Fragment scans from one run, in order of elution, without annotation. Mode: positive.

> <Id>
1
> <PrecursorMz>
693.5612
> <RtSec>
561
peak_mz;I(rel)
115.066;50
117.090;63
133.081;57
137.099;53
166.098;46
175.134;81
199.023;47
287.195;63
313.275;49
337.112;58
337.228;45
350.270;47
351.175;48
355.266;59
411.268;50
415.254;53
447.289;68
470.706;46
486.704;47
488.781;44
499.334;44
503.842;46
505.336;55
534.344;49
621.399;45
654.424;46
679.446;69
693.562;1000

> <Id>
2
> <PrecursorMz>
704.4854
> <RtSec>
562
peak_mz;I(rel)
157.120;99
163.071;61
175.130;88
184.068;86
233.173;71
273.185;50
291.219;41
337.106;134
365.134;1000
366.135;119

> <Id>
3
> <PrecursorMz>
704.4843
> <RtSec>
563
peak_mz;I(rel)
89.058;40
99.076;61
115.075;48
117.086;52
117.099;61
133.081;46
157.119;58
175.132;148
177.109;43
184.072;47
191.124;51
291.214;59
337.103;273
365.133;1000
366.140;98
507.290;62

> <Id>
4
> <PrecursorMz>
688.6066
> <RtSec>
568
peak_mz;I(rel)
87.042;88
117.084;65
133.084;54
138.135;41
175.130;49
184.069;44
233.170;102
239.231;168
240.231;52
313.270;1000
314.275;214
329.173;46
361.191;49
365.135;42
388.741;42
421.220;45
438.301;46
497.350;41
505.289;47

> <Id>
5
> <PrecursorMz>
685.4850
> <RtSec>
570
peak_mz;I(rel)
97.097;55
115.070;51
117.087;232
123.112;51
175.127;140
177.110;64
206.145;41
233.167;89
234.183;46
239.230;93
291.212;59
313.272;1000
314.276;91
331.279;79
365.137;89
366.138;70
367.142;45
407.292;52
427.284;52
649.474;41

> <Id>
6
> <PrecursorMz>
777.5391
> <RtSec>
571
peak_mz;I(rel)
98.067;47
99.074;76
115.073;113
117.087;177
131.088;46
133.080;144
147.096;93
157.121;137
175.128;330
206.132;51
215.161;78
220.818;58
224.165;55
233.171;234
291.217;137
292.224;57
297.185;51
307.202;61
337.103;1000
338.106;393
349.260;47
367.259;54
415.256;66
463.311;76
464.313;98
560.361;52
706.486;64
737.508;61

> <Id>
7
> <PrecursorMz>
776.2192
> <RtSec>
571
peak_mz;I(rel)
99.077;112
115.071;154
117.086;374
133.080;148
157.119;145
166.126;47
175.135;173
188.112;47
191.123;63
205.140;75
215.161;47
221.138;59
233.168;225
261.706;72
283.176;86
291.209;57
337.103;1000
338.106;222
365.134;89
408.320;49
456.309;50
463.314;154
464.319;63
465.374;74
580.410;59
616.483;53
635.450;49
774.532;47

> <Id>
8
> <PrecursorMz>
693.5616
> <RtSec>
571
peak_mz;I(rel)
107.079;15
115.069;33
117.087;24
133.081;21
153.123;21
175.129;14
177.109;14
187.143;14
244.847;14
265.249;19
313.265;25
314.273;36
315.282;18
337.099;29
342.306;14
353.262;94
355.262;26
373.216;17
373.248;14
389.214;14
418.228;15
439.769;16
447.292;18
450.289;15
552.528;15
639.373;25
691.517;17
693.561;1000

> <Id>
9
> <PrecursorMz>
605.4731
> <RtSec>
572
peak_mz;I(rel)
93.066;20
103.075;17
115.078;23
117.048;15
117.085;34
157.120;14
175.127;19
235.237;19
242.849;14
291.145;13
295.152;14
307.220;219
308.220;58
308.805;15
321.119;13
321.242;83
322.244;21
337.100;20
338.119;19
365.138;21
369.329;18
419.269;14
445.279;14
447.301;20
554.876;16
555.346;15
561.352;16
605.470;1000

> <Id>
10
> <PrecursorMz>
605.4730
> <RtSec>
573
peak_mz;I(rel)
100.082;19
117.089;40
175.129;17
185.128;14
195.120;14
199.098;13
201.158;15
237.127;16
247.198;13
293.130;20
303.177;13
307.221;261
308.227;36
321.236;155
322.239;19
337.101;60
346.784;16
365.133;43
389.247;24
419.242;17
447.290;23
449.266;18
491.315;15
505.334;23
563.321;13
565.361;23
603.418;31
605.474;1000

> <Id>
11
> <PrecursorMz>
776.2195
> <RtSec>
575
peak_mz;I(rel)
87.040;138
99.076;110
101.092;154
115.072;232
117.085;421
131.101;141
133.086;289
145.081;118
157.116;173
159.135;114
175.130;787
178.109;118
191.126;132
219.159;129
233.170;1000
298.191;117
323.194;135
337.100;345
338.105;109
341.213;109
363.202;141
367.263;112
389.274;144
406.767;111
465.367;230
507.335;115
617.425;115
664.442;138

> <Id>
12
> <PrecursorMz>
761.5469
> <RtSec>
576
peak_mz;I(rel)
89.055;233
99.076;156
115.071;404
117.087;1000
133.081;394
157.119;352
158.122;160
175.130;906
219.152;143
233.174;792
234.171;166
235.157;167
250.200;135
273.190;136
291.215;252
337.107;213
337.231;132
355.233;150
389.248;156
424.772;138
433.243;149
445.234;252
446.238;260
457.310;188
638.867;160
693.571;358
694.558;166
759.023;167

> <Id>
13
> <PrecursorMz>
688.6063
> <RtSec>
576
peak_mz;I(rel)
115.072;53
117.084;81
151.092;46
186.122;42
221.233;54
239.234;305
249.258;45
257.238;45
266.284;71
305.145;56
310.165;41
313.272;1000
314.276;217
331.271;41
332.285;50
433.274;55
447.284;54
466.805;41
563.381;68
568.343;41
665.452;44
686.493;43

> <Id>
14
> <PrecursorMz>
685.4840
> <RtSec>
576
peak_mz;I(rel)
117.087;149
133.079;119
157.117;119
175.130;292
177.111;98
206.133;67
215.139;55
231.159;64
233.173;433
239.236;276
246.149;64
291.214;121
313.272;1000
314.276;88
331.281;191
337.095;69
338.083;76
349.255;60
371.219;115
389.253;59
429.265;69
469.276;58
505.333;80
620.429;75
621.429;86
679.474;55
681.450;57
683.424;75

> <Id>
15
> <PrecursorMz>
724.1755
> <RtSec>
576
peak_mz;I(rel)
99.074;155
115.072;219
117.088;684
147.097;155
157.121;255
173.119;209
175.130;1000
176.134;154
191.126;180
205.142;185
215.159;320
233.173;653
234.174;189
244.158;189
255.152;182
273.198;176
309.217;155
349.259;177
367.258;210
429.289;159
445.280;193
447.292;218
467.311;202
496.350;155
505.335;402
560.358;169
679.458;373
680.454;238

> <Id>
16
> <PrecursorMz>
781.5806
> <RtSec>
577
peak_mz;I(rel)
99.077;252
115.072;460
117.087;444
157.120;543
175.131;862
186.120;782
233.172;1000
235.153;152
251.183;200
262.195;163
273.186;209
291.215;630
349.254;197
389.253;348
407.297;304
425.321;223
447.283;357
465.365;234
505.340;305
563.376;329
616.451;146
621.418;222
674.504;152
679.454;402
732.557;152
737.505;201
738.501;164
781.578;163

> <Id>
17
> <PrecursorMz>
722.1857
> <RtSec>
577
peak_mz;I(rel)
117.085;502
140.090;170
157.118;388
159.133;210
175.129;963
184.069;220
186.121;256
195.143;154
197.111;161
233.171;1000
234.180;181
235.156;215
244.162;215
291.216;364
309.228;149
337.103;191
340.731;151
349.257;331
367.271;177
389.247;281
465.344;305
483.355;152
505.331;250
563.370;321
621.421;348
679.456;176
719.579;343
720.572;209

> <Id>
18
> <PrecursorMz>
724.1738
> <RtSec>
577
peak_mz;I(rel)
87.042;116
99.080;162
117.088;1000
157.119;327
175.128;731
176.133;181
177.107;104
186.119;226
195.122;157
202.111;153
205.142;127
215.165;174
233.172;639
244.167;173
273.187;128
291.213;193
309.223;103
337.102;136
389.249;137
409.262;120
438.291;104
447.286;256
467.298;127
505.331;130
563.370;258
621.426;101
679.456;269
680.463;115

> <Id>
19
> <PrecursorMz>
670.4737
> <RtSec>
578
peak_mz;I(rel)
115.071;367
117.087;707
157.119;131
175.128;1000
197.114;150
205.141;172
215.161;194
223.138;146
233.173;693
291.217;386
327.195;290
337.266;136
342.227;183
349.180;152
349.256;158
367.234;139
389.246;198
391.231;158
407.300;189
410.760;155
447.293;227
505.336;177
523.305;293
563.369;132
621.410;341
653.410;189
667.543;295
668.544;185

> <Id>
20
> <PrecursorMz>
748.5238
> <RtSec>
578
peak_mz;I(rel)
99.075;296
115.071;349
117.087;893
133.082;237
147.099;133
157.119;432
173.108;162
175.129;1000
176.129;160
177.103;191
178.118;129
215.159;135
233.175;443
234.173;265
237.159;122
238.164;133
254.146;145
291.212;121
337.098;181
341.211;137
399.256;267
502.836;124
551.338;151
605.543;137
664.447;133
693.555;120
746.519;147
746.611;139

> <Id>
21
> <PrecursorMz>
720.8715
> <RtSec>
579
peak_mz;I(rel)
117.087;499
147.094;138
157.118;357
158.067;95
175.131;1000
176.134;104
186.120;222
204.152;96
206.137;170
215.163;107
221.133;138
233.170;587
234.178;129
239.155;104
271.146;100
273.190;99
291.214;339
331.246;112
337.105;135
338.105;104
349.255;106
389.242;160
414.275;97
447.304;199
505.329;166
563.381;119
653.394;98
679.468;266

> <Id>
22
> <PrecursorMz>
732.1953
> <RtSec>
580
peak_mz;I(rel)
81.065;141
87.038;128
89.052;139
115.072;254
117.087;959
133.083;249
147.098;111
157.119;436
159.135;127
175.128;519
177.117;244
180.100;155
191.125;128
215.162;124
231.156;112
233.171;1000
234.176;157
235.156;122
249.165;150
291.218;397
292.218;146
297.187;187
337.105;157
349.257;274
424.267;127
426.308;132
548.358;117
595.355;119

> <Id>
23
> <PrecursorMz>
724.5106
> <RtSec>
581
peak_mz;I(rel)
87.037;46
115.072;68
117.087;320
157.119;110
175.128;260
186.120;112
215.142;76
233.174;390
234.172;55
244.165;77
255.151;56
273.190;86
291.212;48
337.103;1000
338.108;118
341.223;50
389.256;94
409.264;76
413.269;71
447.293;74
467.310;53
505.335;102
563.375;86
599.422;52
621.415;97
679.459;91
722.135;59
722.474;58

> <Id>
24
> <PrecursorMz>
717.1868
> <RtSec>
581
peak_mz;I(rel)
115.070;315
117.087;311
133.086;151
157.122;291
161.143;73
175.129;627
208.138;80
216.164;71
233.172;1000
244.160;108
260.157;72
281.192;80
291.212;213
292.219;111
327.203;82
337.101;162
361.220;136
367.263;100
409.271;82
454.322;75
463.290;119
465.336;116
493.315;95
498.341;77
505.327;168
535.348;81
579.375;91
714.550;97

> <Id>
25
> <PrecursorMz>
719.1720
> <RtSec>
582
peak_mz;I(rel)
89.058;147
115.070;184
117.087;513
133.081;191
157.119;398
159.133;131
173.115;121
175.130;1000
184.068;165
195.114;181
197.110;118
215.162;175
233.170;611
234.175;116
244.165;152
255.152;122
291.212;177
328.743;123
331.194;142
337.100;131
447.287;240
448.295;225
466.337;106
505.338;145
521.324;125
563.379;231
621.423;246
679.454;148

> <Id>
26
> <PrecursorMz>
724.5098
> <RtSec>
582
peak_mz;I(rel)
115.072;42
117.087;60
157.121;80
175.130;129
186.120;54
233.173;123
291.215;46
337.103;1000
338.104;90
438.788;44
505.340;74
621.415;43
679.460;45

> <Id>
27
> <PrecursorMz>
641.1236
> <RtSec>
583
peak_mz;I(rel)
87.040;134
103.071;144
115.071;160
117.087;540
133.082;148
157.119;343
159.135;124
166.129;129
175.131;1000
193.117;130
206.146;142
209.118;125
215.161;316
233.173;479
255.164;123
291.215;171
337.101;221
365.134;154
371.244;159
377.212;174
389.250;272
447.292;323
461.296;157
490.311;128
523.859;314
607.406;142
609.380;202
623.368;129

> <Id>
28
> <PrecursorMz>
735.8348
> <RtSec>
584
peak_mz;I(rel)
115.074;268
117.087;1000
133.081;182
157.118;542
161.116;139
175.128;527
177.113;223
186.120;221
191.128;201
215.162;174
233.173;511
234.173;162
244.164;163
277.198;174
291.217;163
349.256;144
365.135;213
368.215;148
371.232;178
375.240;130
389.248;297
505.322;160
563.384;260
608.411;134
621.422;134
679.452;214
733.519;212
734.127;129

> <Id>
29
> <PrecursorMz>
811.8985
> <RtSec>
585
peak_mz;I(rel)
115.071;187
117.086;945
133.079;204
157.118;546
175.129;1000
191.124;204
204.150;159
205.142;142
209.122;151
215.138;192
215.161;220
233.172;850
235.181;148
263.189;161
291.214;389
331.251;265
349.262;185
389.251;142
407.299;251
408.298;179
447.290;153
523.383;156
563.369;255
621.424;165
679.467;274
693.575;152
808.573;164
810.263;156

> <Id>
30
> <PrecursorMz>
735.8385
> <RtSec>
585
peak_mz;I(rel)
87.040;195
101.092;233
115.073;338
117.087;984
133.084;244
157.120;318
159.131;217
175.131;1000
176.136;181
186.118;197
205.143;233
233.170;636
255.153;199
291.217;414
337.102;221
398.273;170
415.259;166
447.286;225
491.319;269
505.333;302
547.342;197
549.361;173
563.383;205
607.405;162
619.402;160
621.424;198
622.436;175
733.844;256

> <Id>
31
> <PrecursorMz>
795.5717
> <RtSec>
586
peak_mz;I(rel)
115.070;218
117.087;606
133.084;332
157.120;344
159.136;145
175.131;851
177.110;232
205.140;138
215.161;169
222.874;148
233.174;1000
235.161;147
241.773;155
249.175;136
292.230;131
309.234;166
337.105;226
365.126;141
373.214;130
391.220;168
395.266;151
416.286;137
483.346;153
667.423;173
681.438;210
735.538;146
739.493;138
741.459;160

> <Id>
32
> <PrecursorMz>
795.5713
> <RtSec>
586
peak_mz;I(rel)
99.076;173
115.072;144
117.086;598
118.091;248
137.102;137
157.120;309
158.122;271
175.128;609
188.103;141
192.160;185
195.108;177
205.134;141
233.171;1000
234.182;167
243.149;192
262.196;145
291.213;322
337.098;293
344.233;165
349.259;203
427.284;250
444.309;173
447.266;142
454.324;145
465.340;184
738.511;148
785.501;157
795.578;211

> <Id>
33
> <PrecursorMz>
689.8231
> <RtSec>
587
peak_mz;I(rel)
115.074;66
117.088;160
124.119;60
133.082;100
134.084;59
147.098;101
157.124;157
175.127;267
176.130;60
177.108;95
192.167;68
233.170;295
239.233;168
297.189;75
313.271;1000
314.276;238
315.274;82
331.281;333
337.100;84
345.208;65
349.250;150
365.141;76
379.236;70
395.755;57
421.246;55
660.502;65
686.533;74
687.505;76

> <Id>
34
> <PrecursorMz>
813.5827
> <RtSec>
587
peak_mz;I(rel)
87.040;206
99.076;240
115.071;173
117.087;706
133.082;236
157.121;478
175.130;902
177.110;247
186.120;417
215.159;277
233.171;1000
244.166;199
270.710;164
273.188;422
291.213;340
302.206;212
349.259;224
389.245;246
407.300;177
425.316;170
447.293;361
505.332;337
563.384;308
621.421;248
679.458;239
737.497;272
795.548;237
813.586;470

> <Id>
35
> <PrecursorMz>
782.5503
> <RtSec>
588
peak_mz;I(rel)
87.040;164
89.056;123
115.072;398
117.087;679
133.083;265
157.118;457
175.131;1000
177.114;307
191.127;131
205.138;217
215.144;211
233.172;957
234.187;124
244.162;138
264.180;151
291.215;302
302.207;133
327.197;131
337.108;267
349.261;136
371.231;124
407.304;166
467.306;147
504.349;143
563.367;147
603.399;137
677.441;149
737.496;123

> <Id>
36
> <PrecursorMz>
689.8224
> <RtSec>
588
peak_mz;I(rel)
101.092;44
115.071;133
117.086;128
157.118;133
164.914;44
175.129;258
177.110;60
191.131;67
233.171;225
234.176;60
239.236;107
240.239;41
249.254;46
291.217;55
313.271;1000
314.275;199
331.286;224
341.214;41
349.245;44
365.132;47
448.291;48
505.332;77
507.326;46
565.356;60
651.396;62
653.393;50
667.417;44
687.505;72

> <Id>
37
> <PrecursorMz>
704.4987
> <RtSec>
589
peak_mz;I(rel)
115.072;47
117.087;159
157.121;66
175.130;207
233.172;170
291.216;80
365.134;1000
366.140;158

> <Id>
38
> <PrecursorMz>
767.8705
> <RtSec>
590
peak_mz;I(rel)
115.072;365
117.087;1000
133.080;160
157.118;646
159.133;263
173.114;155
175.132;913
177.108;370
189.127;150
191.124;197
215.163;250
233.171;606
263.180;178
265.168;161
273.181;197
279.185;149
291.213;142
338.104;166
341.213;176
349.253;155
442.035;155
448.301;153
457.300;164
477.301;149
637.403;168
753.503;167
764.570;206
767.873;196

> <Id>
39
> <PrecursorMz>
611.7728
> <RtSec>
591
peak_mz;I(rel)
99.079;148
109.098;160
115.072;266
117.086;1000
133.081;149
157.117;151
175.131;566
179.140;141
233.171;650
243.210;125
261.222;129
279.233;254
280.230;228
293.243;139
337.094;167
347.201;207
349.253;140
359.220;156
389.263;183
405.242;268
447.290;352
463.289;264
487.319;138
505.331;161
561.353;173
563.367;129
579.374;288
609.490;171

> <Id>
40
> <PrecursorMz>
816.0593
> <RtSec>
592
peak_mz;I(rel)
115.070;236
117.088;335
157.122;367
175.129;485
177.112;159
186.121;539
215.142;433
233.172;445
244.164;325
273.191;184
291.211;259
302.205;279
360.255;136
389.249;318
447.297;438
503.315;185
505.333;300
563.383;586
564.376;129
621.419;244
622.418;131
679.456;247
737.491;225
795.534;202
813.082;539
813.585;602
814.085;353
816.066;1000

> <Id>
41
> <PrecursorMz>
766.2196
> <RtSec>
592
peak_mz;I(rel)
87.040;239
99.076;326
101.091;182
115.071;341
117.085;725
118.089;143
137.100;148
147.098;174
157.119;1000
159.136;205
175.129;931
205.140;139
217.101;211
233.172;764
249.164;178
253.164;181
291.211;552
337.106;216
339.912;171
341.212;189
349.256;172
437.229;142
439.329;153
521.320;134
631.485;147
737.493;151
763.556;250
764.573;302

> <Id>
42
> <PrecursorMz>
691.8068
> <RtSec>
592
peak_mz;I(rel)
115.071;246
117.085;697
133.079;147
137.103;236
157.119;245
166.123;180
175.130;530
191.122;346
215.162;196
233.174;707
234.172;198
239.235;311
291.217;258
313.272;1000
314.271;211
327.201;166
331.271;152
349.183;286
349.256;217
389.249;244
405.238;160
433.272;154
447.282;172
487.327;160
505.333;237
563.373;261
581.351;226
679.453;277

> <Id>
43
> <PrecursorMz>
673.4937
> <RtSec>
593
peak_mz;I(rel)
99.076;332
115.071;297
117.087;627
157.117;357
163.070;176
175.130;1000
233.171;454
234.175;161
283.165;157
291.216;204
327.204;121
337.103;866
341.219;140
349.258;239
351.233;136
365.133;235
407.297;158
448.302;124
479.275;115
507.313;128
511.342;122
535.824;115
563.384;133
564.378;122
595.374;156
609.374;129
651.425;160
671.522;121

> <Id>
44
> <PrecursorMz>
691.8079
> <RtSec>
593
peak_mz;I(rel)
115.070;446
117.088;903
157.117;423
159.134;171
175.129;960
176.129;192
177.109;253
185.110;175
233.169;643
273.185;259
291.213;178
313.274;1000
314.275;179
331.283;228
337.101;197
349.177;172
363.197;165
385.242;188
389.248;177
447.294;301
448.290;193
465.263;213
476.299;172
506.338;187
621.420;188
639.391;167
679.475;219
680.462;188

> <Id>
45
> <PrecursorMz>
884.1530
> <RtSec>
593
peak_mz;I(rel)
99.077;320
115.073;247
117.086;363
147.103;211
157.118;1000
159.135;328
161.115;189
175.130;302
233.173;674
273.694;180
275.173;190
290.718;204
291.219;407
299.732;205
300.226;233
331.219;222
337.098;173
386.793;282
407.307;173
419.268;193
489.386;171
491.347;233
588.435;206
651.428;272
704.522;257
737.515;167
878.638;167
884.144;426

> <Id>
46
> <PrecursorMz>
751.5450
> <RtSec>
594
peak_mz;I(rel)
89.054;133
99.075;196
115.070;280
117.087;1000
147.099;193
157.119;669
159.135;300
166.123;149
175.129;912
176.136;127
177.108;335
191.123;134
219.166;103
221.133;135
233.172;739
251.179;113
283.179;125
291.221;193
305.187;107
337.106;179
337.221;139
349.258;216
389.253;120
395.363;107
428.283;118
504.361;129
505.827;106
677.439;109

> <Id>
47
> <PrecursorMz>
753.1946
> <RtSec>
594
peak_mz;I(rel)
99.074;140
115.071;225
117.088;521
133.081;178
147.095;139
157.119;498
175.130;1000
177.110;203
203.158;117
205.138;196
233.173;660
291.216;160
297.188;93
389.282;109
393.211;104
405.255;92
407.293;127
425.299;104
447.280;130
467.810;92
500.335;94
505.332;89
507.313;93
614.393;127
667.433;108
693.563;131
739.484;93
753.190;82

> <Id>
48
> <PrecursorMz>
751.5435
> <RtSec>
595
peak_mz;I(rel)
87.039;158
99.076;267
101.093;137
103.072;195
115.071;184
117.086;740
133.079;417
157.119;375
175.130;941
177.109;284
191.123;205
192.153;138
233.173;1000
291.214;167
311.202;155
327.193;142
350.257;132
355.230;144
365.130;234
371.216;208
457.312;130
462.284;150
541.380;158
623.394;133
662.466;189
693.566;265
711.453;158
734.518;175

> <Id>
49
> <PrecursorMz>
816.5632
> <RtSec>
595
peak_mz;I(rel)
99.072;281
115.069;275
117.089;474
157.119;409
159.135;290
175.133;495
186.122;1000
197.112;287
205.139;245
215.140;391
233.171;921
244.160;362
273.183;484
291.212;448
302.203;399
331.225;256
337.104;252
389.253;614
447.293;500
503.319;319
505.328;432
563.376;483
621.422;430
679.464;479
737.494;374
813.077;520
814.085;632
816.562;634

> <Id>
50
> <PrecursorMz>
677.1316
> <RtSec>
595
peak_mz;I(rel)
175.129;42
337.103;572
338.109;73
365.134;1000
366.138;134

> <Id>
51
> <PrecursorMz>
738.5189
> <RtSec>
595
peak_mz;I(rel)
99.076;201
115.071;349
117.087;489
133.085;394
157.117;528
165.097;229
173.115;151
175.130;1000
177.110;301
191.124;163
215.148;131
221.133;136
223.145;189
233.168;567
251.184;138
259.162;137
291.213;258
361.253;174
365.129;127
365.251;135
389.240;177
430.299;133
447.286;164
484.358;159
563.363;175
621.414;230
679.451;156
738.510;219

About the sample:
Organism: Mus musculus
MS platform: maXis
Material: feces
Strain: C57BL/6NHsd
Project: Letrozole Treated Mice Fecal Metabolome
